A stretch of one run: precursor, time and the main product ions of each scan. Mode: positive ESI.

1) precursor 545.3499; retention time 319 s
253.2751; 15.8 | 329.1442; 23.9 | 359.4272; 21.9 | 366.9322; 31.6 | 387.1349; 34.7 | 485.1870; 48.0 | 487.0406; 19.2 | 500.4920; 37.7 | 527.4113; 100.0 | 528.3989; 27.9

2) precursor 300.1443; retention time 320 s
136.9937; 7.1 | 153.0279; 10.2 | 168.2154; 11.8 | 179.0067; 14.4 | 230.2643; 10.3 | 241.2108; 21.6 | 258.0400; 13.0 | 265.1439; 9.4 | 282.2307; 81.5 | 283.1616; 100.0

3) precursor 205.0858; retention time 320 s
182.9650; 7.8 | 205.0865; 100.0

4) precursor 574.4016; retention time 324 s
455.2643; 18.0 | 514.5085; 16.5 | 516.0253; 15.6 | 526.3815; 20.2 | 538.7079; 15.1 | 541.4026; 21.8 | 555.5566; 49.6 | 556.4958; 100.0 | 557.3207; 70.7 | 565.0338; 16.4

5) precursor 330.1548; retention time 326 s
186.0992; 21.5 | 207.0786; 100.0 | 256.9737; 6.2 | 258.0864; 7.5 | 269.3254; 13.4 | 272.2628; 7.4 | 302.8520; 9.2 | 312.2657; 14.7 | 313.1009; 27.1 | 314.1323; 8.1

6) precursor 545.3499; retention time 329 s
371.4485; 44.9 | 385.1790; 19.4 | 485.1670; 29.0 | 487.1132; 20.5 | 509.2670; 48.4 | 519.0567; 17.0 | 526.7041; 30.6 | 527.4364; 100.0 | 528.4542; 19.9 | 536.4423; 22.2

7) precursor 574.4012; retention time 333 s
453.2471; 20.5 | 455.2056; 26.6 | 487.3598; 24.3 | 511.2821; 22.2 | 514.9324; 22.4 | 537.6225; 24.5 | 542.4047; 23.6 | 555.4907; 65.2 | 556.3941; 100.0 | 557.3254; 68.0

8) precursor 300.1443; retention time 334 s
147.1082; 19.0 | 222.9883; 15.7 | 240.2028; 19.8 | 243.1945; 18.2 | 254.2139; 14.2 | 258.1960; 27.3 | 264.2067; 32.6 | 265.3311; 14.6 | 282.1538; 100.0 | 283.2101; 87.5

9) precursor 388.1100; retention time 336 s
138.9948; 12.7 | 139.9981; 6.6 | 140.9917; 100.0 | 314.0758; 16.6

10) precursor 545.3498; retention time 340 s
184.0954; 17.7 | 409.0447; 17.5 | 430.9383; 17.9 | 458.8498; 18.0 | 485.2572; 22.5 | 487.3391; 14.4 | 497.9007; 15.4 | 501.3778; 20.4 | 513.4818; 13.7 | 527.3334; 100.0

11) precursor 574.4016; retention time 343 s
377.1161; 15.4 | 455.2076; 20.0 | 488.3679; 14.0 | 511.1740; 19.3 | 538.2307; 18.7 | 541.4377; 18.6 | 542.4099; 19.7 | 555.4382; 44.2 | 556.3683; 100.0 | 557.3150; 45.9

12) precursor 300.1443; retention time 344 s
175.1911; 10.4 | 209.0763; 6.7 | 241.2253; 22.1 | 258.9410; 9.1 | 265.1549; 17.7 | 268.2364; 11.8 | 270.9463; 8.0 | 282.1278; 57.0 | 283.0396; 100.0 | 284.1920; 8.6

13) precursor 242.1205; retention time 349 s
138.1787; 14.6 | 143.1429; 6.2 | 168.1080; 6.9 | 182.0776; 40.8 | 183.1238; 15.5 | 198.1292; 7.4 | 200.2397; 5.7 | 206.1190; 16.1 | 224.1257; 100.0 | 225.1057; 42.4

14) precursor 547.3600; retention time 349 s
129.1517; 25.9 | 133.0852; 83.2 | 149.9786; 21.4 | 149.9854; 20.2 | 172.9817; 23.8 | 196.1851; 23.7 | 233.1670; 23.3 | 284.8700; 100.0 | 306.8532; 36.7 | 455.1920; 36.9

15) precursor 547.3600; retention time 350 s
449.0776; 8.8 | 475.4286; 12.4 | 487.2350; 20.8 | 488.2009; 10.0 | 511.3547; 15.1 | 515.3419; 15.0 | 528.3633; 12.8 | 529.3712; 89.7 | 530.2991; 100.0 | 538.4918; 29.7

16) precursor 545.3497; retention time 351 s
315.1402; 25.0 | 372.2073; 17.8 | 415.1997; 25.4 | 457.4209; 31.9 | 487.4383; 15.5 | 489.2314; 13.3 | 501.3829; 16.6 | 526.3553; 30.5 | 527.3634; 100.0 | 528.3817; 17.3

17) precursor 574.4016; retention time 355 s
451.3682; 12.9 | 452.4215; 13.4 | 455.1306; 16.3 | 487.3862; 14.2 | 490.2428; 9.3 | 514.3828; 9.7 | 542.3500; 10.0 | 555.3428; 31.3 | 556.4803; 100.0 | 557.3896; 17.6

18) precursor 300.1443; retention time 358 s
153.1017; 18.7 | 170.0281; 20.4 | 187.9194; 17.2 | 199.2421; 12.5 | 240.1119; 17.1 | 241.2941; 20.2 | 253.2408; 10.9 | 254.2874; 21.7 | 282.1678; 67.9 | 283.1325; 100.0

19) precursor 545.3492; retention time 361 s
185.0730; 6.1 | 267.2132; 24.6 | 357.2739; 41.5 | 397.0870; 4.4 | 413.2942; 5.0 | 425.4131; 5.2 | 468.7715; 24.0 | 485.1474; 20.8 | 501.1951; 5.9 | 527.1376; 100.0

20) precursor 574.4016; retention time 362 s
375.2104; 18.0 | 431.1848; 25.8 | 455.1645; 45.1 | 487.2708; 55.3 | 488.2391; 20.3 | 515.0931; 16.6 | 555.4763; 50.2 | 556.5435; 100.0 | 557.3934; 30.5 | 565.4568; 23.4

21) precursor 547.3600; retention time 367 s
417.4031; 8.8 | 486.2512; 9.4 | 487.2633; 24.3 | 488.2449; 11.9 | 489.2509; 10.0 | 511.5052; 25.0 | 515.3519; 8.4 | 529.3749; 100.0 | 530.4160; 78.3 | 538.4878; 12.8

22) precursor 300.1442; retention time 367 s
237.1462; 18.5 | 240.9175; 36.9 | 254.2202; 16.7 | 258.2097; 14.1 | 264.1337; 46.8 | 265.1828; 11.9 | 282.2074; 100.0 | 283.1905; 94.2 | 283.9886; 12.2 | 284.9221; 12.3

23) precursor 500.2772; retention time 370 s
359.2013; 33.7 | 441.2076; 5.2 | 482.1675; 100.0 | 483.3080; 4.7

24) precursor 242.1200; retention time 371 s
164.1211; 10.5 | 166.0763; 17.2 | 182.1429; 32.3 | 183.2191; 16.0 | 196.0071; 20.1 | 206.8550; 23.6 | 214.1167; 10.8 | 222.1224; 11.3 | 224.0496; 100.0 | 225.2384; 49.0

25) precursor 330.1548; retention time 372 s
165.1853; 5.5 | 186.0002; 15.0 | 207.0569; 100.0 | 268.2362; 58.9 | 269.3151; 19.3 | 272.1555; 7.9 | 295.1740; 7.6 | 302.7876; 9.0 | 312.1595; 16.8 | 313.1582; 36.5

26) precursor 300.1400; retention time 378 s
105.8906; 12.7 | 150.9400; 17.2 | 229.0852; 14.7 | 239.2411; 14.0 | 240.0934; 31.4 | 242.0836; 14.9 | 254.1552; 19.2 | 282.1078; 64.4 | 283.1355; 100.0 | 284.0400; 78.2

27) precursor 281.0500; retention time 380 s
149.0852; 8.6 | 150.0137; 12.1 | 151.1266; 11.7 | 205.0570; 17.7 | 206.1534; 19.7 | 207.1364; 37.1 | 223.1825; 6.9 | 245.1213; 26.5 | 263.1356; 100.0 | 264.1920; 7.5

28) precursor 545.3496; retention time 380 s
184.0733; 100.0 | 185.0770; 21.8

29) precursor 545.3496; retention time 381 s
183.9877; 53.5 | 185.0945; 11.4 | 485.0996; 9.0 | 486.1450; 4.7 | 487.2878; 5.1 | 509.3271; 6.8 | 526.3589; 5.3 | 527.3114; 100.0 | 528.1551; 5.9

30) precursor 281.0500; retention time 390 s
135.0796; 10.5 | 149.0478; 10.0 | 151.1691; 11.2 | 205.1882; 14.0 | 206.1572; 41.0 | 207.0851; 41.4 | 221.2068; 18.5 | 245.2334; 25.0 | 263.2716; 100.0 | 264.2120; 12.7

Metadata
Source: Homo sapiens
Acquired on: LTQ Velos ETD
Preparation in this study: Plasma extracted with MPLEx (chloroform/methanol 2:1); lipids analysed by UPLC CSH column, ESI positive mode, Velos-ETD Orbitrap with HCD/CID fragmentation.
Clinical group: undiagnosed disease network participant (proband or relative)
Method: LC-MS/MS lipidomics, positive mode
Material: blood plasma
Study: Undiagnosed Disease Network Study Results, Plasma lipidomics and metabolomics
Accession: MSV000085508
